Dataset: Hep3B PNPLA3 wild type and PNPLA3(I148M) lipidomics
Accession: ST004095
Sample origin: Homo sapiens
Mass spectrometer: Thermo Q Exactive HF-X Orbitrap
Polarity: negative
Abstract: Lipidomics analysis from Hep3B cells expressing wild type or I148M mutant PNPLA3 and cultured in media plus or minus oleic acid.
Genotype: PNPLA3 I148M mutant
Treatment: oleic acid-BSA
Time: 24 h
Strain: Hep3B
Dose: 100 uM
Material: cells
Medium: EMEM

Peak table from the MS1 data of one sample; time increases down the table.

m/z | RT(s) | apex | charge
726.6449 | 538 | 1.5e5 | 1
949.5082 | 538 | 1.2e5 | 1
839.6194 | 538 | 1.1e5 | 1
407.1688 | 538 | 1.1e5 | -
829.5923 | 538 | 9.3e4 | 1
923.4975 | 538 | 7.1e4 | -
202.9285 | 538 | 4.9e4 | -
283.1915 | 538 | 4.8e4 | -
271.2280 | 538 | 4.2e4 | -
406.1846 | 538 | 3.8e4 | -
315.2540 | 538 | 3.7e4 | -
787.5227 | 538 | 3.2e5 | 1
552.4638 | 538 | 1.1e5 | 1
473.2827 | 538 | 1.0e5 | -
812.5854 | 538 | 9.4e4 | -
344.9792 | 538 | 7.4e4 | -
843.5053 | 538 | 6.7e4 | -
849.4943 | 538 | 5.7e4 | -
1091.4689 | 538 | 5.4e4 | -
595.3255 | 538 | 5.2e4 | -
1053.4546 | 538 | 4.4e4 | -
210.8837 | 538 | 3.6e4 | -
766.5255 | 539 | 4.4e4 | -
917.4807 | 539 | 4.3e4 | -
793.5035 | 539 | 4.3e4 | -
780.4832 | 540 | 1.3e5 | -
797.6008 | 540 | 7.8e4 | -
1257.7324 | 540 | 7.4e4 | -
452.9228 | 540 | 4.9e4 | -
359.0710 | 540 | 4.6e4 | -
991.4845 | 540 | 4.4e4 | -
368.9617 | 540 | 4.1e4 | -
892.5728 | 540 | 3.6e4 | -
956.5624 | 541 | 7.4e4 | 1
1067.6563 | 542 | 6.0e4 | -
1354.7843 | 543 | 2.9e5 | 1
758.4773 | 543 | 6.6e4 | 1
229.9056 | 544 | 4.6e4 | -
216.8793 | 545 | 8.2e4 | -
691.5557 | 546 | 5.5e4 | -
770.5045 | 546 | 3.9e4 | -
857.5201 | 547 | 1.3e5 | 1
718.5745 | 547 | 1.2e5 | -
815.5610 | 547 | 1.0e5 | -
692.5583 | 547 | 4.4e4 | -
806.4976 | 548 | 2.3e5 | 1
820.5695 | 548 | 5.2e4 | 1
869.5197 | 549 | 2.6e5 | 1
805.5225 | 549 | 4.9e4 | -
823.5336 | 550 | 2.9e5 | -
760.4923 | 550 | 5.8e4 | -
430.0691 | 550 | 4.5e4 | -
340.2034 | 550 | 3.9e4 | -
498.1535 | 550 | 3.8e4 | -
781.5211 | 550 | 3.7e4 | -
214.3827 | 550 | 7.8e4 | -
1143.6469 | 550 | 7.4e4 | 1
407.1687 | 551 | 9.6e4 | -
662.4776 | 551 | 7.2e4 | 1
944.4988 | 551 | 4.9e4 | -
1219.6933 | 551 | 4.3e4 | -
749.6011 | 552 | 1.9e5 | 1
1446.0996 | 552 | 5.2e4 | 1
792.5402 | 552 | 5.2e4 | -
595.3256 | 552 | 4.3e4 | -
845.5335 | 553 | 1.3e5 | 1
875.5085 | 553 | 8.7e4 | 1
481.3323 | 553 | 6.3e4 | -
530.3094 | 553 | 5.4e4 | -
791.6134 | 553 | 5.3e4 | -
732.5186 | 553 | 5.3e4 | -
745.1781 | 553 | 5.0e4 | -
775.6184 | 553 | 4.8e4 | -
383.3530 | 553 | 4.4e4 | -
868.5709 | 553 | 4.3e4 | -
735.5180 | 553 | 4.0e4 | -
795.5877 | 554 | 2.3e5 | 1
949.5126 | 554 | 1.5e5 | 1
842.5556 | 554 | 7.2e4 | -
943.4957 | 554 | 6.6e4 | -
1147.4584 | 554 | 5.1e4 | -
814.4979 | 554 | 4.7e4 | -
831.5933 | 554 | 4.4e4 | -
739.6521 | 554 | 3.9e4 | -
1085.4867 | 554 | 3.7e4 | -
716.5324 | 555 | 8.1e4 | 1
1017.5002 | 555 | 7.8e4 | 1
243.1601 | 555 | 4.3e4 | -
302.8317 | 555 | 4.2e4 | -
842.6318 | 555 | 3.9e4 | -
790.4856 | 556 | 7.7e4 | 1
769.5052 | 556 | 7.0e4 | -
1011.4833 | 556 | 6.6e4 | 1
802.4651 | 556 | 5.4e4 | -
762.5398 | 556 | 3.7e4 | -
409.3114 | 558 | 4.0e4 | -
846.5013 | 558 | 3.7e4 | -
657.4993 | 559 | 1.1e5 | 1
634.4465 | 559 | 7.4e4 | -
810.5317 | 560 | 9.6e4 | -
